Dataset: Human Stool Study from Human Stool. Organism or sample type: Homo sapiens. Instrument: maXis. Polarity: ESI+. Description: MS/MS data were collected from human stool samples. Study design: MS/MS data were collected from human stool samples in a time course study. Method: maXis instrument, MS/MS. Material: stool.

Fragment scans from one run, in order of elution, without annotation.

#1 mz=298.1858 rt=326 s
strong (>30%): 166.0894 180.1085 211.1279 225.1417 285.1668
medium (5-30%): 108.0862 110.0660 120.0828 122.1000 124.0775 126.0951 134.1020 136.0788 150.0970 152.0736 160.0810 164.0752 167.0930 178.0915 179.0982 197.1131 198.1216 209.1166 212.1358 213.1426 214.1412 226.1484 227.1581 241.1760 269.1317 270.1439 271.1508 272.1568 273.1595 283.1517 286.1670

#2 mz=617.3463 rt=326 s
strong (>30%): 190.0869 202.0883 367.1756 492.2568 617.3466
medium (5-30%): 133.0891 144.0777 148.0759 166.0941 169.1382 177.1168 195.1130 229.1644 265.1697 305.1678 313.1613 315.1747 316.1840 323.1834 327.1739 328.1804 357.1588 365.1497 366.1631 373.1914 437.2487 446.2499 470.2790 481.2737 482.2931 490.2425 493.2660 525.3022 569.3272 613.3552 615.3286

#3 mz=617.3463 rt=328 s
strong (>30%): 133.0874 190.0866 202.0889 327.1734 365.1506 366.1681 437.2479 481.2692 490.2415 492.2560 525.2925 615.3206 617.3416
medium (5-30%): 148.0779 155.0757 158.0934 177.1147 203.0942 210.1183 243.1252 253.1299 259.1160 281.1725 313.1589 315.1767 328.1761 335.1700 367.1673 373.1914 375.2127 393.2130 448.2618 491.2508 493.2555 571.3286 613.3484

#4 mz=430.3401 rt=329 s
strong (>30%): 430.3413
medium (5-30%): 96.0897 102.1284 106.0790 113.1221 121.0655 122.1010 128.0736 129.0759 131.0936 132.0785 132.1051 133.0648 135.1195 137.0464 145.0269 146.0460 149.0614 156.1057 175.1616 176.1073 182.1032 183.0352 196.1071 199.0089 200.0714 213.0735 219.1171 234.1430 264.1657 273.2859 286.2147 303.1272 378.1709 388.0883 416.2188

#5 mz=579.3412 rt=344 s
strong (>30%): 102.0686 133.0858 177.1116
medium (5-30%): 75.8949 120.0736 120.0830 124.0795 129.0989 131.0576 144.0795 146.0956 155.0977 168.1033 177.0527 188.1039 210.1188 221.1376 235.1331 254.1536 265.1572 277.1027 286.1238 301.1447 303.1809 327.0449 343.0934 397.1971 402.1923 410.1723 459.1449 473.1999 525.3019 541.1639 559.1940 577.2260 577.3214

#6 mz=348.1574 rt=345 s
strong (>30%): 348.1565
medium (5-30%): 93.0576 107.0475 121.0664 122.0570 134.0594 198.0896 200.1044 206.0911 221.0819 222.0889 224.0997 226.0828 235.1236 242.1154 257.1349 271.1407 330.1412 331.1487
weak (<5%): 96.9993 106.0643 146.0591 155.0830 160.0763 187.1165 197.1100 218.1387 219.0998 223.0952 228.1032 231.1091 236.1129 237.8900 239.1794 247.1326 264.1169

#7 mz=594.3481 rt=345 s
strong (>30%): 102.0678 133.0863 177.1116 299.1722 300.1763 343.1630 344.1696 345.1758 468.2462 469.2486 470.2633
medium (5-30%): 124.0807 137.0592 139.0414 144.0757 146.0939 164.0702 166.0863 175.0958 177.0508 203.1270 213.0546 247.1389 251.0887 265.1538 271.1040 301.1812 310.1591 346.1186 440.2526 467.2365 471.2699 498.6726 528.7921 591.3168 592.3848

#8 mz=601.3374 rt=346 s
strong (>30%): 102.0663 124.0800 133.0864 144.0797 146.0915 166.0865 177.1094
medium (5-30%): 140.0752 146.0615 155.0951 157.0810 168.1005 173.0898 177.0519 178.0814 180.1051 183.8975 221.1381 229.1549 240.0656 242.1211 242.1706 245.1198 247.1514 263.1319 285.1161 289.1389 299.1259 331.1612 349.1765 351.0955 352.1488 364.0930 435.2578 595.3417 599.3569

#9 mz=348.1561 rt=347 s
strong (>30%): 107.0510 348.1570
medium (5-30%): 79.0100 105.0775 108.0504 112.0876 122.0647 132.0489 133.0663 134.0366 134.0583 145.0293 157.0665 164.0741 182.1116 183.1243 191.1783 200.1061 203.0741 203.1132 210.0934 220.1834 222.0902 223.0919 226.0813 227.1202 239.8803 242.1130 244.1259 261.1142 261.1450 275.1431 312.2818 329.1464 330.1484 331.1609

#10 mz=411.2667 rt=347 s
strong (>30%): 133.0640 273.0356 411.2656
medium (5-30%): 107.0492 116.0723 162.0351 163.0310 164.0682 164.1013 169.0990 172.0400 172.0872 173.1378 175.0639 181.0937 186.9883 197.1038 205.0163 206.1192 225.1137 245.1363 253.0448 259.1320 271.0539 274.0531 288.1247 292.1483 305.1676 325.1100 341.2346 349.1940 351.1667 357.0529 359.2624 363.1835 393.2084

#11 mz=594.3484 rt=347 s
strong (>30%): 343.1609 344.1682 345.1754 470.2603 471.2624
medium (5-30%): 102.0695 126.0910 132.0854 133.0851 139.0370 140.0647 146.0916 152.0566 161.1306 166.0893 177.0551 177.1101 221.1443 228.1410 271.1016 294.1298 299.0936 300.1768 349.0900 381.1582 413.1431 423.0724 467.2508 468.2450 469.2430 472.2992 474.4010 551.1874 570.3065 576.9811 578.3221

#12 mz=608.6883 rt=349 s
strong (>30%): 102.0661 133.0831 144.0798 155.0945 177.1071 180.0995 303.1651 317.1438 318.1445 358.1790
medium (5-30%): 111.0807 117.0885 133.0632 136.0740 140.0735 142.0945 159.0883 168.0422 181.0545 188.0988 215.1052 278.2035 295.1890 295.2324 304.1649 315.1237 337.1430 357.1700 371.7137 416.8927 422.2549 432.1534 553.6989 590.2719 592.3779 606.3060
